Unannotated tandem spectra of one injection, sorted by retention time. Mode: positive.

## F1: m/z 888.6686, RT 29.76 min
**large (30-100%)** 123.0491, 161.1144, 271.2334, 298.2258, 347.2466, 439.3142, 467.3344, 473.3296, 474.3892, 497.4256, 499.2702, 501.3183, 532.2009, 589.5101

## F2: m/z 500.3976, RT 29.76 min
**large (30-100%)** 291.2318
**medium (10-30%)** 292.2376, 349.2780, 483.3698
**small (0-10%)** 105.0732, 107.0668, 119.0482, 133.0984, 281.1634, 293.2299, 305.2396, 357.2334, 497.4904, 498.4872

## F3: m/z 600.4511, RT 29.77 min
**large (30-100%)** 99.0784, 123.0790, 251.0370, 291.2215, 305.2487, 311.1920, 349.2592, 409.2985, 415.2538, 523.3757, 581.2906, 583.4316, 598.3834, 600.4458

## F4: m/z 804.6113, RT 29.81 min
**large (30-100%)** 413.1856, 414.1902, 804.6068
**medium (10-30%)** 415.1976, 417.3080, 787.5729, 788.5732
**small (0-10%)** 341.3309, 414.3428, 418.1451, 455.2219, 503.2792, 591.3481, 789.5815

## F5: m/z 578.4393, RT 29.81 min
**large (30-100%)** 105.0059, 117.0871, 291.2158, 345.2256, 349.2776, 367.2386, 388.2551, 407.2989, 465.3317, 531.4361, 559.2999, 560.3289, 575.3861, 576.3619

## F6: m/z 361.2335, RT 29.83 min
**large (30-100%)** 305.1649, 361.2288
**medium (10-30%)** 275.1123, 306.1662
**small (0-10%)** 116.0527, 262.1197, 272.1230, 273.1109, 276.1252, 288.1355, 289.1391, 303.1537, 331.1711, 359.2407

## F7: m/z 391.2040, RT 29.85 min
**large (30-100%)** 251.0471
**medium (10-30%)** 252.0472
**small (0-10%)** 95.0473, 152.0606, 153.0671, 291.0929, 292.0698, 389.2692

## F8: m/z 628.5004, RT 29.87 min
**large (30-100%)** 415.2537, 628.5007
**medium (10-30%)** 416.2598
**small (0-10%)** 133.0838, 327.2014, 371.2312, 417.2553, 611.4735

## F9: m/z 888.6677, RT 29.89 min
**large (30-100%)** 115.0806, 374.1361, 501.2991, 503.2610
**medium (10-30%)** 133.1026, 269.0864, 271.0249, 316.1100, 333.2473, 500.2533, 502.2831, 530.3730, 545.3546, 547.2587

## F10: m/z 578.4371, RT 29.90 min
**large (30-100%)** 117.0914, 291.2143, 347.2448, 349.2542, 407.3105, 465.3426, 576.3326
**medium (10-30%)** 104.9975, 292.2087, 331.2044, 408.2864, 531.4124, 532.4102, 561.2590

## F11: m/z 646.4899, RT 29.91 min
**large (30-100%)** 311.1844, 495.3669, 629.4664, 646.4857
**medium (10-30%)** 130.1535, 291.2268, 293.1817, 305.2513, 312.1955, 349.2762, 355.2121, 437.3282, 439.1814, 630.4669

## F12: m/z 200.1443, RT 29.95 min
**large (30-100%)** 93.0518, 115.0508, 117.0510, 128.0645, 129.0610, 130.0686, 131.0720, 132.0767, 144.0674, 156.0928
**medium (10-30%)** 103.0464, 104.0532, 141.0118

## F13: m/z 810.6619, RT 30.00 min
**large (30-100%)** 289.2381, 290.2412, 331.1578, 361.2914, 423.3126, 794.6511
**medium (10-30%)** 145.1203, 346.1430, 347.2529, 433.3477, 503.2899, 504.2630, 505.4088, 506.4082

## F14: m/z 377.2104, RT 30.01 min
**large (30-100%)** 116.0526, 158.1020, 377.2092
**medium (10-30%)** 172.1105, 204.0910, 375.2715
**small (0-10%)** 105.0604, 118.0652, 119.0719, 121.0985, 155.1849, 159.1322, 300.1544, 332.2039

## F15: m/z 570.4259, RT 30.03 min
**large (30-100%)** 327.2027, 357.1485, 357.2261, 369.2242, 371.2339, 399.2692, 407.2889, 551.4343, 553.4198, 556.3478, 558.3464, 567.6240, 568.4518, 568.6079

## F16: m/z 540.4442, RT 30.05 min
**large (30-100%)** 327.2006
**medium (10-30%)** 328.2057, 538.5821
**small (0-10%)** 133.0832, 523.4191, 540.4472

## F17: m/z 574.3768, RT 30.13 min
**large (30-100%)** 542.3518, 544.3341, 545.3353, 559.3569, 560.3621, 574.3802
**medium (10-30%)** 371.2342, 387.2588, 401.2584, 403.2734, 518.3150, 528.3284, 543.3540
**small (0-10%)** 561.3651

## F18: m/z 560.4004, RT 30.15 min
**large (30-100%)** 387.2800, 558.3845, 560.3997
**medium (10-30%)** 357.2328, 371.2475, 372.2535, 385.2641, 388.2823, 528.3362, 529.3411, 544.3676
**small (0-10%)** 386.2658, 530.3467, 542.3525

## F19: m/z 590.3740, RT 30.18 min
**large (30-100%)** 528.2965, 542.3165, 558.3424, 560.3315, 574.3530, 575.3536, 576.3531, 588.3613, 590.3730
**medium (10-30%)** 387.2651, 403.2736, 559.3422, 572.3651, 573.3510

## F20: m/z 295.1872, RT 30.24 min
**large (30-100%)** 295.1836
**medium (10-30%)** 131.0261
**small (0-10%)** 103.0258, 106.0661, 115.0551, 132.0303, 133.0255, 159.0627, 179.0860, 213.1003, 242.1216, 269.0987, 279.1976, 281.1109

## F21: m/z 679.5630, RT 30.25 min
**large (30-100%)** 679.5594
**small (0-10%)** 155.1556, 290.1248, 303.1844, 319.1731, 330.1499, 331.1541, 468.3321, 469.3359, 503.2651, 504.2718, 550.4077, 677.4552, 677.6534

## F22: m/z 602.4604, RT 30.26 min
**large (30-100%)** 291.2310, 305.2508, 311.1875, 325.2055, 335.2525, 451.3356, 585.4326, 602.4632
**medium (10-30%)** 107.0466, 133.0821, 287.2302, 326.2027, 393.3019, 586.4332

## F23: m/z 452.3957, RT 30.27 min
**large (30-100%)** 450.4020
**medium (10-30%)** 95.0486, 133.0849, 135.0428, 239.1400, 314.2028, 315.2169, 324.2442, 413.1728, 417.2603, 433.3537, 435.3702, 437.3587, 450.1471

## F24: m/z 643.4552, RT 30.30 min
**large (30-100%)** 309.2788, 640.5882, 641.5861
**medium (10-30%)** 283.2611, 310.2820
**small (0-10%)** 284.2688, 291.2305, 311.1856, 311.2779, 331.2602, 355.2150, 437.3235, 495.3669, 629.4603

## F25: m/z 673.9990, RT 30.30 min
**large (30-100%)** 290.1169, 330.1501, 503.2699
**medium (10-30%)** 331.1552, 504.2671
**small (0-10%)** 117.0926, 291.1247, 291.2231, 465.3377, 473.2235, 488.2477, 656.4878, 660.3542, 672.3339

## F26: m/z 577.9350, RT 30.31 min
**large (30-100%)** 117.0896, 291.2175, 349.2693, 371.2440, 387.2724, 403.2757, 407.2995, 542.3521, 543.3660, 545.3318, 560.3593, 561.3611, 575.3824, 576.3923

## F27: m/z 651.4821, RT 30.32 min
**large (30-100%)** 303.1818, 307.2208, 476.3122, 477.3016, 649.4357
**medium (10-30%)** 101.0631, 117.0911, 291.2145, 304.1904, 305.2101, 309.2733, 478.3026, 537.4808, 648.4496

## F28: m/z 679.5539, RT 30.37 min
**large (30-100%)** 503.2693, 679.5602
**medium (10-30%)** 290.1175, 330.1516, 331.1533, 504.2700
**small (0-10%)** 155.1537, 291.1273, 468.3300, 489.2492, 505.2739, 661.4269, 677.3933, 677.6355

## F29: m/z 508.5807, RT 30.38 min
**large (30-100%)** 508.5779
**small (0-10%)** 91.0466, 256.3205, 270.3142, 282.3220, 284.3334, 298.3439, 311.2899, 331.3059, 466.3326, 475.3584, 493.3907, 506.2065, 506.4770

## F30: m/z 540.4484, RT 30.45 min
**large (30-100%)** 327.2012, 523.4210, 524.4252
**medium (10-30%)** 133.0832, 285.2741, 329.3056, 538.5873, 540.4493
**small (0-10%)** 101.0571, 283.1739, 286.2807, 328.2059, 347.2470, 435.3700

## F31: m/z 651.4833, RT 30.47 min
**large (30-100%)** 307.2221, 520.2916, 521.3018, 649.4313
**medium (10-30%)** 117.0936, 134.0920, 291.2111, 349.2589, 407.3012, 449.2052, 464.2446, 506.2926, 522.3090, 635.4479

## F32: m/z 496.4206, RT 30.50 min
**large (30-100%)** 494.5643
**medium (10-30%)** 283.1765, 479.3966
**small (0-10%)** 133.0862, 285.2765, 480.3969

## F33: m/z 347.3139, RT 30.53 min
**large (30-100%)** 91.0472, 143.0695, 148.0218, 300.6943, 317.2038, 333.1377, 345.2334
**medium (10-30%)** 135.0796, 136.0766, 174.1214, 317.1107, 319.1065, 328.2117, 344.2560

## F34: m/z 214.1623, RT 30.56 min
**large (30-100%)** 115.0525, 117.0570, 128.0573, 130.0634, 131.0769, 141.0744, 143.0790
**medium (10-30%)** 103.0544, 116.1463, 118.0608, 129.0537, 156.0812, 157.0970, 184.1073

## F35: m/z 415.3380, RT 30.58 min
**large (30-100%)** 277.2164, 295.2299, 302.1071, 365.3065, 413.3207
**medium (10-30%)** 260.1419, 301.1772, 329.1712, 359.2086, 384.2283, 399.2499, 401.2136
**small (0-10%)** 374.2314, 399.3414

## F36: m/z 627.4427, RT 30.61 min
**large (30-100%)** 117.0881, 133.0877, 291.2150, 313.3166, 357.3362, 393.3490, 397.2442, 407.3141, 411.3588, 412.3530, 415.2544, 429.3666, 430.3770, 447.3878

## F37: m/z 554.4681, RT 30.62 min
**large (30-100%)** 309.2779
**medium (10-30%)** 310.2822
**small (0-10%)** 133.0859, 287.2563, 311.2844

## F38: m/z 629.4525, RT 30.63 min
**large (30-100%)** 117.0930, 265.1660, 291.2227, 313.3108, 349.2489, 377.3224, 407.3081, 411.3528, 412.3661, 415.2484, 429.3665, 430.3659, 448.3702, 627.3676

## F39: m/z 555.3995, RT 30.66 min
**large (30-100%)** 309.2782
**medium (10-30%)** 310.2819
**small (0-10%)** 291.2365, 311.2865

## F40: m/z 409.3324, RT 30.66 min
**large (30-100%)** 391.3400, 409.3275
**medium (10-30%)** 133.0849, 392.3436
**small (0-10%)** 111.1162, 285.2808, 347.3116

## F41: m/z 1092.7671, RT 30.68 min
**large (30-100%)** 309.2799, 1092.7598
**medium (10-30%)** 310.2802
**small (0-10%)** 117.0906, 133.0882, 353.2981

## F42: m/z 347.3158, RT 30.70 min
**large (30-100%)** 132.0822, 134.0973, 144.0744, 149.0840, 232.1700, 279.1732, 283.2303, 305.1933, 314.1640, 325.1327, 330.1523, 335.1674, 342.1954, 345.2280

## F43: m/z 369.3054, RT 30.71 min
**large (30-100%)** 107.0853, 268.2296, 287.0798, 317.2931, 324.3229, 335.2942, 350.2444, 365.3536, 367.2635
**medium (10-30%)** 109.0953, 353.2812

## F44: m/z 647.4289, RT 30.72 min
**large (30-100%)** 349.2289, 522.3475, 647.4343
**medium (10-30%)** 350.2271, 387.2807, 474.3089, 520.3312, 521.3356, 523.3577, 528.3418, 529.3408, 645.4075
**small (0-10%)** 307.2253, 644.3838

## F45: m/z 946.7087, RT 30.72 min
**large (30-100%)** 101.0641, 111.1117, 330.1526, 369.2683, 385.2718, 387.2749, 555.5756, 563.2509, 573.6000, 589.5884, 591.6092, 607.6121, 621.3923, 753.6442

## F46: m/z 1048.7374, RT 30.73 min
**large (30-100%)** 309.2796, 1048.7349
**medium (10-30%)** 310.2822
**small (0-10%)** 133.0858

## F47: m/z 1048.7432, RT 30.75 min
**large (30-100%)** 309.2795, 1048.7377
**medium (10-30%)** 310.2821
**small (0-10%)** 133.0878

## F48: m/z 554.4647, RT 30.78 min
**large (30-100%)** 309.2799, 478.2810, 537.4384
**medium (10-30%)** 283.2597, 301.2725, 310.2811, 345.2932, 371.2285, 385.2526, 403.3391, 538.4344, 551.6240, 552.2739, 552.5245

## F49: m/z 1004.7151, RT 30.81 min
**large (30-100%)** 309.2796, 1004.7116
**medium (10-30%)** 310.2827
**small (0-10%)** 133.0892, 311.2886, 347.2438, 987.6693

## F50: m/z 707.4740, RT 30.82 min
**large (30-100%)** 174.1313, 347.2472, 534.3489, 707.4695
**medium (10-30%)** 345.2302, 348.2502, 361.2301, 363.2417, 535.3547, 536.3572, 651.4048, 705.4864
**small (0-10%)** 132.0790, 438.2613

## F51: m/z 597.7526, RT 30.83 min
**large (30-100%)** 309.2762, 313.3076, 357.3372, 385.2391, 387.2771, 423.2799, 595.3861
**medium (10-30%)** 120.0916, 271.2628, 310.2784, 371.2244, 444.3480, 581.4545, 582.4464

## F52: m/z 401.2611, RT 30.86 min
**large (30-100%)** 329.1679, 345.1970, 401.2624
**medium (10-30%)** 315.1517, 330.1704, 346.2000, 371.2155
**small (0-10%)** 313.1592, 320.0362, 353.1993, 354.2048, 372.2185, 386.2341, 387.2391

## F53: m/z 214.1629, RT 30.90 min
**large (30-100%)** 115.0512, 117.0564, 130.0611, 143.0777, 144.0777
**medium (10-30%)** 102.1284, 103.0479, 106.0669, 107.0553, 132.0740, 133.0746, 155.0626, 182.0947, 199.1319

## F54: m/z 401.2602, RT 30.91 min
**large (30-100%)** 329.1674, 345.1966, 401.2601
**medium (10-30%)** 315.1500, 330.1717, 346.1990, 371.2129
**small (0-10%)** 313.1577, 339.1797, 343.1887, 353.1998, 354.2053, 355.1961, 386.2376

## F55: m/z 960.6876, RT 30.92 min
**large (30-100%)** 309.2805, 310.2815
**medium (10-30%)** 960.6837
**small (0-10%)** 133.0824, 311.2872, 944.6521, 945.6514

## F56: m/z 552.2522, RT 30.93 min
**large (30-100%)** 355.2153, 356.2214, 371.2475, 379.1291, 385.2643, 386.2650
**medium (10-30%)** 353.1994, 369.2329, 372.2521, 550.2330, 552.2505
**small (0-10%)** 340.1929, 380.1338, 550.6213

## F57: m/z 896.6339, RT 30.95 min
**large (30-100%)** 369.2696, 387.2807, 388.2780, 389.2747
**medium (10-30%)** 109.0233, 314.2832, 330.1465, 370.2636, 371.2724, 401.2899, 701.5327, 719.5836
**small (0-10%)** 385.2609, 441.1176

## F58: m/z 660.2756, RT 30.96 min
**large (30-100%)** 330.1483, 660.2731
**medium (10-30%)** 290.1140, 315.1308, 331.1541
**small (0-10%)** 288.1060, 300.1109, 311.1944, 325.1994, 451.3456, 494.1637, 643.4807, 644.4785, 658.5128

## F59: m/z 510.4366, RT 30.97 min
**large (30-100%)** 508.5799
**medium (10-30%)** 301.2724
**small (0-10%)** 284.3305, 302.2783, 359.3178, 493.4131

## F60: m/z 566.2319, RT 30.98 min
**large (30-100%)** 369.1967, 385.2229, 399.2403, 400.2477, 564.6016, 566.2302
**medium (10-30%)** 354.1991, 370.2076, 371.2310, 383.2289, 386.2295, 401.2649, 536.1816, 564.3552

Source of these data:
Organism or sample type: Bacteria (unidentified marine isolate)
Mass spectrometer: micrOTOF-Q II
Preparation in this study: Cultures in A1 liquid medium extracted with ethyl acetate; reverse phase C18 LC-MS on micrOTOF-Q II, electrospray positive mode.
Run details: medium: A1 liquid medium; extract: ethyl acetate; material: bacterial culture extract; setting: cnidarian-associated; insecticidal activity class: C; method: C18 reverse phase, ESI positive, micrOTOF-Q II
Project: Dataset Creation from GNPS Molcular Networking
